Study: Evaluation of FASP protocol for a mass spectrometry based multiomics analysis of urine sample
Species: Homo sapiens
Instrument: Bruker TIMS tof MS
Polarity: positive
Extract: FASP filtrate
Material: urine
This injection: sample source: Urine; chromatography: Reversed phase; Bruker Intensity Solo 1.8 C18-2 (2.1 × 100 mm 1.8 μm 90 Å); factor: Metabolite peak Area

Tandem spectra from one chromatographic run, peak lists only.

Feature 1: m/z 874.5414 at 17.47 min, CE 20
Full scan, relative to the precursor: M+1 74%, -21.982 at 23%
90.9745 (25); 146.9795 (100); 184.0707 (58); 215.1786 (20); 307.1559 (20); 601.5065 (38); 622.5453 (17); 623.4892 (47); 623.5770 (17); 624.4933 (44); 625.5051 (23); 626.5724 (28); 649.4611 (20); 652.5969 (37); 689.5029 (17); 729.5340 (22); 747.4815 (21); 760.5675 (18); 793.5290 (20); 804.5454 (25); 806.5538 (77); 807.5620 (24); 808.5459 (26); 808.5733 (56); 809.5833 (31); 815.5166 (17); 857.4705 (20); 874.5419 (100)

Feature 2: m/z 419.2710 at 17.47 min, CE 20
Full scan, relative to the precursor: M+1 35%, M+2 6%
43.0539 (4); 50.9168 (1); 86.8767 (1); 103.0226 (1); 122.0586 (4); 130.0336 (1); 139.1808 (1); 149.0267 (3); 160.8048 (1); 177.8588 (1); 211.0186 (1); 215.1114 (1); 216.8299 (1); 219.8817 (1); 248.8078 (1); 252.3107 (1); 253.0107 (2); 293.1317 (2); 302.7567 (1); 323.0666 (1); 353.2590 (2); 365.8749 (1); 368.6942 (1); 414.4308 (1); 419.2705 (100)

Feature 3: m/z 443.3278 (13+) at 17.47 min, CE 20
43.0544 (14); 53.0012 (3); 57.0693 (22); 69.0714 (7); 75.0250 (36); 84.9206 (9); 142.1038 (8); 158.1342 (16); 176.1428 (17); 176.1612 (7); 194.1873 (4); 228.1291 (9); 266.2840 (4); 272.1515 (6); 316.7242 (4); 349.3596 (5); 415.1932 (3); 424.3915 (93); 425.3949 (35); 426.3537 (6); 426.3969 (10); 427.1365 (4); 443.3294 (100); 445.2527 (3); 445.3290 (8); 446.2646 (5); 973.4020 (8)

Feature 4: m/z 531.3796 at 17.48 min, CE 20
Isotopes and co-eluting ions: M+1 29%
42.0410 (7); 58.0333 (1); 114.1026 (1); 131.8428 (1); 175.8084 (1); 198.1209 (5); 209.1124 (6); 236.0299 (1); 255.9965 (1); 265.8800 (1); 277.0196 (1); 282.1251 (7); 283.1489 (5); 321.3513 (1); 464.3836 (4); 465.3904 (4); 474.7666 (2); 515.3511 (5); 529.2323 (4); 531.3809 (100)

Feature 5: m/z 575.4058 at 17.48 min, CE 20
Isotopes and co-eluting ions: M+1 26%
45.0325 (1); 141.8338 (1); 180.9069 (1); 208.8325 (1); 213.9831 (2); 232.9492 (1); 290.3180 (1); 296.3478 (1); 305.6789 (1); 335.6566 (1); 337.7995 (1); 364.8174 (1); 425.1476 (1); 430.0617 (1); 464.3761 (2); 465.3911 (1); 485.3371 (2); 501.8528 (1); 557.3586 (2); 575.4059 (100)

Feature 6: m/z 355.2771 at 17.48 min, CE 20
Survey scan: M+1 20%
42.9578 (3); 61.9491 (3); 62.0419 (18); 65.9977 (3); 88.0585 (3); 117.0357 (3); 118.0889 (3); 172.0216 (3); 174.1097 (5); 193.2338 (3); 193.9187 (8); 193.9894 (3); 264.2632 (8); 289.0513 (6); 300.1810 (14); 355.2773 (100)

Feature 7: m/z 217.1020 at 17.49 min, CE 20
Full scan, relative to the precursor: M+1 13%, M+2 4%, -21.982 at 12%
45.0352 (100); 47.0003 (15); 65.9594 (15); 65.9977 (15); 100.0861 (15); 114.9907 (15); 120.8513 (15); 147.1141 (69); 161.8209 (15); 215.1760 (15)

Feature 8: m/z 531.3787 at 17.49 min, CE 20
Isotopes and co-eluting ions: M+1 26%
56.0557 (1); 146.1204 (1); 228.7464 (1); 238.8198 (1); 256.9707 (1); 266.0851 (1); 292.1416 (3); 295.1693 (1); 310.0749 (1); 407.4976 (1); 411.3049 (3); 440.0275 (1); 464.3813 (3); 479.3310 (3); 505.2032 (1); 510.4523 (1); 526.8364 (1); 531.3796 (100)

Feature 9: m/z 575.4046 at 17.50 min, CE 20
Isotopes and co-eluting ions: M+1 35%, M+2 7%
67.9878 (1); 136.0466 (2); 173.0084 (1); 208.0978 (3); 241.1522 (2); 290.1674 (2); 291.9271 (1); 321.3316 (1); 322.7983 (1); 363.6955 (1); 393.2169 (2); 393.7879 (1); 394.6603 (1); 396.2057 (1); 401.3284 (2); 415.1158 (1); 442.5367 (1); 462.2559 (1); 464.3814 (6); 465.3877 (4); 482.4394 (1); 549.8185 (1); 572.9597 (1); 575.4058 (100)

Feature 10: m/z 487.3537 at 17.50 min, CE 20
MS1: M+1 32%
43.0536 (5); 58.0788 (1); 100.0673 (1); 163.0148 (4); 214.1489 (1); 279.2003 (1); 341.6844 (1); 341.9517 (4); 374.3044 (3); 381.2884 (2); 413.1263 (1); 420.2097 (3); 424.3903 (4); 443.1967 (1); 487.3539 (100)

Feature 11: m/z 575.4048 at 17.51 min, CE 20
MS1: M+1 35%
58.9179 (1); 197.8602 (1); 228.0670 (1); 240.9377 (1); 256.2204 (1); 283.9343 (1); 300.1696 (1); 307.2693 (1); 331.0596 (4); 332.8578 (1); 359.0852 (1); 393.2085 (6); 424.3859 (3); 444.7548 (1); 464.3842 (7); 475.0400 (2); 478.3281 (2); 489.5354 (1); 492.5167 (1); 507.3188 (4); 512.2827 (1); 527.5457 (1); 532.3862 (3); 534.3252 (1); 540.9214 (1); 559.3860 (2); 573.4011 (3); 575.4043 (100)

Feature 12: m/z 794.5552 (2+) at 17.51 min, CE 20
95.0819 (8); 124.9961 (16); 146.9790 (86); 147.9833 (8); 184.0706 (100); 509.2491 (7); 575.4962 (15); 597.4750 (12); 598.4828 (9); 599.4894 (17); 624.4965 (9); 625.5061 (9); 737.4343 (7); 780.5408 (46); 781.5417 (20); 782.5551 (29); 783.5563 (12); 784.5701 (10); 792.5788 (8); 794.5561 (26); 796.5172 (18); 796.5687 (8); 797.5547 (7); 806.5539 (32); 807.5580 (25); 808.5732 (25); 809.5720 (16); 810.5865 (9)

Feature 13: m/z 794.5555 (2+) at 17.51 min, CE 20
146.9801 (72); 184.0711 (100); 185.0742 (10); 577.5057 (8); 597.4693 (8); 599.4921 (12); 603.5316 (16); 623.4921 (13); 624.4974 (9); 626.5721 (10); 761.5739 (10); 780.5451 (41); 781.5366 (34); 782.5562 (31); 783.5576 (12); 784.5789 (11); 785.5824 (7); 786.5876 (11); 794.5502 (15); 796.5175 (16); 796.6102 (11); 797.9451 (10); 806.5544 (40); 808.5699 (51); 809.5749 (19); 809.6378 (12); 810.5740 (11); 811.5917 (8)

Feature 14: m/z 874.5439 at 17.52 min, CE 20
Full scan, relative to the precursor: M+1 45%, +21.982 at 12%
143.0677 (18); 146.9789 (100); 184.0702 (16); 228.9533 (19); 349.9350 (13); 528.3360 (14); 550.3237 (15); 575.4897 (13); 600.4923 (13); 601.5113 (17); 603.5281 (19); 614.5446 (13); 621.4752 (14); 622.4698 (16); 623.4932 (77); 624.4939 (30); 624.5591 (16); 625.5115 (44); 653.5945 (18); 750.5657 (13); 791.3168 (15); 806.5529 (46); 807.5635 (24); 808.5655 (50); 809.5735 (17); 857.2224 (22); 872.5272 (14); 874.5457 (66)

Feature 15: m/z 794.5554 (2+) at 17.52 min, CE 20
43.0548 (6); 86.0962 (8); 124.9998 (6); 146.9797 (56); 184.0709 (100); 575.4973 (6); 578.5110 (9); 597.4850 (14); 599.4930 (7); 624.4988 (7); 652.5859 (6); 723.4810 (11); 724.4852 (6); 780.5383 (44); 781.5431 (16); 782.5547 (40); 783.5564 (13); 784.5792 (8); 792.5815 (9); 794.5601 (12); 796.5115 (13); 797.5217 (7); 798.5293 (7); 806.5554 (23); 808.5720 (18); 809.5768 (6); 810.5873 (14); 835.6486 (7)

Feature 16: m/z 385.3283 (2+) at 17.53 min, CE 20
49.7194 (5); 108.8195 (5); 128.7731 (5); 167.7728 (5); 169.7042 (5); 170.0196 (5); 184.0708 (100); 184.0951 (8); 213.0303 (5); 222.1763 (5); 236.1940 (18); 238.5818 (5); 246.0906 (5); 256.4066 (5); 264.2658 (55); 265.2656 (19); 278.8643 (5); 280.2180 (20); 303.3041 (10); 324.3215 (20); 379.0970 (5); 434.0343 (5); 460.7533 (5); 466.3063 (5); 483.2095 (5); 499.4894 (5); 506.6209 (5); 537.5052 (5)

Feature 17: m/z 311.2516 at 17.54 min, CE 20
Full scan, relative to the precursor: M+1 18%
51.9266 (17); 55.0520 (74); 62.0283 (17); 108.0601 (17); 127.9219 (17); 148.9616 (42); 174.9361 (40); 175.0302 (100); 175.0572 (49); 186.0675 (17); 227.1280 (17); 232.9684 (17); 311.2489 (53)

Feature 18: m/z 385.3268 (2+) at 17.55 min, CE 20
43.0175 (49); 43.0539 (81); 47.2204 (8); 50.2706 (8); 57.0687 (8); 66.4890 (8); 69.0690 (31); 71.3406 (8); 96.9939 (8); 98.9829 (24); 104.1069 (49); 114.1462 (8); 126.0058 (56); 130.2613 (8); 163.9230 (8); 175.6522 (8); 184.0715 (100); 191.1833 (8); 191.5443 (8); 217.0776 (8); 247.0824 (16); 264.2639 (47); 264.3320 (12); 265.2689 (62); 280.3781 (8); 292.8731 (8); 387.2289 (27); 387.7078 (9)

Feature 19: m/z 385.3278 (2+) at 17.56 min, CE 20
41.0742 (7); 43.0527 (35); 43.3356 (7); 52.7887 (7); 55.0540 (47); 57.1531 (7); 70.6005 (7); 76.9190 (7); 78.4484 (7); 94.4810 (7); 100.2497 (7); 116.3464 (7); 122.5018 (7); 124.3457 (7); 136.0465 (7); 142.4184 (7); 153.7935 (7); 184.0718 (100); 216.1939 (7); 338.5799 (7); 339.3405 (35); 340.3525 (23); 342.2712 (28); 387.2501 (29); 387.2754 (24); 393.7068 (7); 409.3526 (7); 450.9614 (7)

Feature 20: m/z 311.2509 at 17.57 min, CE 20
45.0324 (53); 172.9298 (10); 197.9243 (10); 241.2989 (10); 257.9997 (10); 259.2888 (10); 293.0592 (43); 311.2498 (100)

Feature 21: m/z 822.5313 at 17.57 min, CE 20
86.0951 (18); 146.9785 (50); 151.1095 (18); 163.0128 (20); 184.0707 (100); 215.1762 (20); 250.2452 (26); 341.2047 (18); 603.5277 (18); 625.5116 (19); 630.5909 (24); 638.5764 (25); 639.4866 (43); 640.5970 (28); 641.5052 (20); 652.5916 (40); 654.5972 (21); 748.4778 (24); 763.4462 (26); 776.5840 (28); 782.5377 (22); 806.5510 (76); 807.5721 (25); 808.5717 (38); 809.5687 (51); 809.6420 (31); 811.5864 (18); 822.5269 (58)

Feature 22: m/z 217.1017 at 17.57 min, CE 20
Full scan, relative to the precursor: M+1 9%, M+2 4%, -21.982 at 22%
132.9116 (15); 148.0475 (15); 164.9711 (15); 182.0587 (15); 217.1033 (100)

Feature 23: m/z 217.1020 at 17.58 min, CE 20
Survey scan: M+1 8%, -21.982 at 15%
77.9536 (47); 78.9475 (47); 104.8847 (47); 123.0417 (47); 156.1770 (95); 184.1686 (47); 217.1018 (100)

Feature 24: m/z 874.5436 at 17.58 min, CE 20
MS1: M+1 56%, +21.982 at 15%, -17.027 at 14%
84.0825 (26); 138.1374 (19); 146.9795 (96); 163.1453 (23); 184.0689 (74); 185.0730 (44); 278.1351 (21); 309.9837 (31); 465.2273 (20); 564.9613 (28); 575.4944 (21); 601.5074 (71); 623.4890 (100); 624.4979 (50); 625.5046 (58); 747.4863 (42); 748.4846 (38); 749.4985 (32); 750.4980 (28); 750.5651 (19); 759.5633 (20); 760.5732 (26); 780.5425 (23); 806.5563 (71); 807.5629 (33); 836.5986 (18); 872.1552 (24); 874.5479 (66)

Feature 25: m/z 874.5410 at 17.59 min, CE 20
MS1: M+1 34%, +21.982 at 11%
125.1306 (19); 146.9807 (66); 164.9929 (22); 184.0765 (19); 203.1745 (17); 264.2403 (17); 599.4991 (18); 602.5198 (23); 621.4748 (45); 623.4926 (85); 623.5266 (15); 624.4952 (18); 625.5095 (100); 626.5155 (24); 659.5212 (15); 689.5223 (16); 744.5452 (14); 747.4843 (24); 748.4833 (15); 759.5580 (18); 804.5368 (31); 806.5563 (51); 807.5551 (25); 808.5693 (78); 834.6349 (25); 838.6722 (16); 872.7269 (21); 874.5430 (33)

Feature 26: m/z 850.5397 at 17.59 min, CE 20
123.1165 (18); 146.9805 (100); 184.0695 (43); 263.2339 (20); 576.4990 (33); 577.5112 (24); 597.3434 (17); 597.4797 (33); 599.4889 (56); 624.4886 (21); 665.5032 (72); 666.5073 (24); 666.6079 (21); 667.5154 (38); 668.5190 (19); 723.4834 (69); 774.5582 (24); 780.5402 (51); 781.5432 (31); 782.5549 (54); 783.5576 (26); 789.4919 (18); 790.5003 (31); 807.5651 (18); 808.5663 (38); 848.5302 (72); 848.5595 (51); 850.5417 (89)

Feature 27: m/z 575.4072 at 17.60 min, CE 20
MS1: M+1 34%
57.0702 (5); 62.9090 (1); 76.9163 (1); 136.0438 (1); 196.1351 (1); 239.1746 (1); 263.0990 (1); 291.2260 (2); 325.1747 (3); 330.9221 (1); 340.9207 (1); 372.1607 (3); 393.1922 (2); 401.9320 (3); 444.0457 (1); 454.3018 (3); 464.3826 (4); 520.5072 (4); 523.1435 (1); 527.9645 (1); 556.5322 (1); 575.4039 (100)

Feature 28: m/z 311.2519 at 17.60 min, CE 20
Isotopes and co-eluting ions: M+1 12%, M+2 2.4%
58.9421 (6); 191.0399 (6); 246.0241 (7); 260.8552 (6); 298.1525 (6); 311.2495 (100)

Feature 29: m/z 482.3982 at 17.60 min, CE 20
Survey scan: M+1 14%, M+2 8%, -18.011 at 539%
40.9606 (14); 45.0326 (100); 62.9827 (22); 133.0841 (10); 142.9362 (17); 177.1096 (16); 178.1121 (16); 221.1373 (17); 250.9545 (16); 265.0401 (10); 271.9088 (15); 280.2210 (9); 283.1720 (32); 403.0722 (21); 421.2888 (4); 463.2132 (8); 478.3295 (14)

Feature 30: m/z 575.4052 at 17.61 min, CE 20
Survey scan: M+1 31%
102.0200 (1); 121.8486 (1); 140.0649 (1); 144.8105 (1); 209.1140 (4); 274.2722 (3); 293.3144 (1); 293.9931 (1); 302.3520 (1); 372.9315 (1); 374.2284 (3); 398.7061 (1); 415.2250 (2); 418.6972 (1); 456.3280 (3); 464.3843 (2); 471.8719 (1); 472.0598 (3); 493.6579 (1); 512.7560 (1); 527.2136 (1); 543.8130 (1); 557.8746 (1); 575.4045 (100)
